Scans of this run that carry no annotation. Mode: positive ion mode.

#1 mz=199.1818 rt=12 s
strong (>30%): 100.0772 114.0568 199.1805
medium (5-30%): 83.0868 111.1182 155.0710

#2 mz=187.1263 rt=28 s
strong (>30%): 84.0450 85.0299 88.0222 99.0455 155.0723 187.1266
medium (5-30%): 83.0503 83.0869 87.0452 111.0452 125.0251 129.0566 145.0506 171.0666

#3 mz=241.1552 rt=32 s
strong (>30%): 241.1546
medium (5-30%): 86.9933 105.0038 171.0139 199.0088
weak (<5%): 86.0978 123.0156 189.0244 196.0632 196.1003 217.0198 223.1124 224.0590 224.0952

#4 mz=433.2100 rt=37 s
strong (>30%): 155.0703 433.2071
medium (5-30%): 83.0506 111.0458 120.0826 129.0566 156.0760 166.0878 173.0811 217.1080 389.1886

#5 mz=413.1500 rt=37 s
strong (>30%): 180.0656 281.1132 413.1454
medium (5-30%): 120.0820 132.0460 144.1031 164.0183 181.0699 282.1204 327.1121
weak (<5%): 251.0925 272.2487 282.0930 355.1026

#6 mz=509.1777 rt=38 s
strong (>30%): 120.0811 166.0863
medium (5-30%): 112.1137 121.0843 129.1405 164.0342 167.0898 182.0475 364.1249 493.2910
weak (<5%): 131.0510 149.0615

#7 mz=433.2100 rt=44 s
strong (>30%): 155.0703 433.2151
medium (5-30%): 83.0507 111.0444 156.0759 173.0811 217.1069 389.1870
weak (<5%): 129.0564 366.0857

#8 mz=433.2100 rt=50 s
strong (>30%): 155.0703 433.2071
medium (5-30%): 83.0506 111.0445 156.0736 173.0811 217.1079 252.9603 366.0852 389.1867

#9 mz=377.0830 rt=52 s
strong (>30%): 158.9985 177.0100 291.0759 309.0859 377.0840
medium (5-30%): 84.0820 85.0298 97.0296 98.9769 125.0252 173.0150 219.0210 237.0308 310.0942

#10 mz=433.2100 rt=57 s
strong (>30%): 155.0703 433.2068
medium (5-30%): 83.0506 111.0458 156.0738 173.0808 217.1074 252.9605 366.0792 389.1887

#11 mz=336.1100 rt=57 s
strong (>30%): 336.1052
medium (5-30%): 130.0669 146.0601 174.0573
weak (<5%): 85.0296 192.0682 200.1462 288.0885 319.1320

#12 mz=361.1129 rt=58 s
strong (>30%): 164.0341 182.0448 317.1205 361.1103
medium (5-30%): 85.0290 136.0393 165.0378 275.1106 318.1241
weak (<5%): 183.0483

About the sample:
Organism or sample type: Zea mays
MS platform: Q-Exactive
Sample: method: Q-Exactive LC-MS/MS; health: healthy
Study: 3D-Maize I
